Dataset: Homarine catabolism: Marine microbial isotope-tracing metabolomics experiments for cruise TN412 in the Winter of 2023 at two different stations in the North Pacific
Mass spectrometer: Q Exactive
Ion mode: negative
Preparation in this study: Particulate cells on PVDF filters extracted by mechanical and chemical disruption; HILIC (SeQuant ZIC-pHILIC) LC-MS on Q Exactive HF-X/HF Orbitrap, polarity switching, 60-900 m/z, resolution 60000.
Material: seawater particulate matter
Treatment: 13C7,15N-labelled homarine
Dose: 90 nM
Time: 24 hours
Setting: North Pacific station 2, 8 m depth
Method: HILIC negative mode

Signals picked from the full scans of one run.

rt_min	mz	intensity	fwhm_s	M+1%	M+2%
21.02	94.040	7.0e4	29	-	-
21.02	84.044	5.9e4	64	-	-
21.02	162.030	5.7e4	15	-	-
21.02	137.054	5.2e4	43	-	-
21.02	155.045	5.0e4	18	-	-
21.02	78.918	4.8e4	40	-	-
21.02	172.070	4.4e4	33	-	-
21.03	85.040	5.8e4	7	-	-
21.03	117.928	5.0e4	71	-	-
21.03	99.055	4.6e4	31	-	-
21.03	167.057	4.6e4	33	-	-
21.05	181.072	3.4e4	11	-	-
21.06	96.044	5.9e4	14	-	-
21.06	203.057	5.4e4	42	-	-
21.06	169.051	5.2e4	48	-	-
21.06	241.084	4.3e4	15	-	-
21.08	148.112	3.3e4	13	-	-
21.09	61.036	6.5e4	44	-	-
21.09	141.030	5.1e4	61	-	-
21.09	123.038	4.9e4	10	-	-
21.09	155.035	4.5e4	18	-	-
21.09	176.065	3.4e4	7	-	-
21.11	150.959	5.9e4	21	-	-
21.11	178.073	4.1e4	4	-	-
21.13	200.057	6.5e4	58	-	-
21.13	165.041	6.0e4	31	-	-
21.13	185.046	5.2e4	42	-	-
21.13	219.088	4.6e4	28	-	-
21.13	126.019	4.2e4	20	-	-
21.13	229.084	4.2e4	6	-	-
21.13	170.047	3.7e4	24	-	-
21.14	226.073	3.7e4	7	-	-
21.14	192.077	3.5e4	6	-	-
21.16	238.948	5.5e4	19	-	-
21.16	160.070	3.5e4	17	-	-
21.17	199.073	5.1e4	15	-	-
21.17	212.236	4.6e4	7	-	-
21.17	211.911	4.3e4	12	-	-
21.17	296.898	3.7e4	7	-	-
21.17	92.013	3.3e4	8	-	-
21.20	115.050	4.4e4	59	-	-
21.23	61.027	5.5e4	17	-	-
21.31	148.112	3.7e4	7	-	-
21.33	157.011	4.3e4	16	-	-
21.33	217.073	4.1e4	7	-	-
21.36	61.027	6.1e4	8	-	-
21.42	185.046	4.4e4	16	-	-
21.42	102.055	4.0e4	8	-	-
21.42	155.045	3.9e4	20	-	-
21.44	149.962	5.4e4	75	-	-
21.44	78.918	5.1e4	8	-	-
21.44	174.974	3.7e4	7	-	-
21.45	212.018	4.1e4	53	-	-
21.47	61.017	2.2e5	13	-	-
21.47	71.013	5.7e4	28	-	-
21.47	211.912	5.2e4	26	-	-
21.47	91.031	3.6e4	11	-	-
21.48	112.984	4.4e4	21	-	-
21.51	219.088	4.0e4	21	-	-
21.51	178.073	3.9e4	6	-	-
21.53	203.057	5.3e4	22	-	-
21.53	95.979	4.2e4	9	-	-
21.55	218.068	6.0e4	7	-	-
21.55	171.138	4.0e4	45	-	-
21.55	226.927	3.9e4	9	-	-
21.55	148.112	3.5e4	14	-	-
21.56	88.003	4.5e4	43	-	-
21.59	214.081	1.5e5	116	-	-
21.59	112.998	5.0e4	11	-	-
21.59	61.037	4.4e4	15	-	-
21.61	138.066	1.7e5	20	-	-
21.61	217.073	4.6e4	33	-	-
21.61	164.065	4.4e4	25	-	-
21.61	115.050	4.1e4	12	-	-
21.61	91.031	3.8e4	8	-	-
21.62	263.912	4.0e4	8	-	-
21.62	155.035	3.9e4	12	-	-
21.64	61.036	7.0e4	39	-	-
21.67	119.043	3.6e4	8	-	-
21.67	243.100	3.3e4	11	-	-
21.69	119.024	2.0e5	6	-	-
21.69	184.062	9.1e4	6	-	-
21.69	111.936	5.2e4	11	-	-
21.69	168.077	4.3e4	10	-	-
21.69	246.100	3.5e4	7	-	-
21.70	117.020	7.3e4	16	-	-
21.70	207.088	4.0e4	16	-	-
21.73	93.018	3.3e4	13	-	-
21.75	102.055	4.6e4	21	-	-
21.76	61.027	8.1e4	53	-	-
21.76	203.057	5.2e4	21	-	-
21.76	112.998	4.7e4	21	-	-
21.76	157.011	4.4e4	11	-	-
21.76	135.038	3.7e4	10	-	-
21.78	100.984	1.1e5	101	-	-
21.78	220.944	3.7e4	20	-	-
21.79	95.979	4.2e4	21	-	-
21.82	140.965	2.2e5	85	-	-
21.82	214.082	1.1e5	6	-	-
21.82	99.055	4.4e4	16	-	-
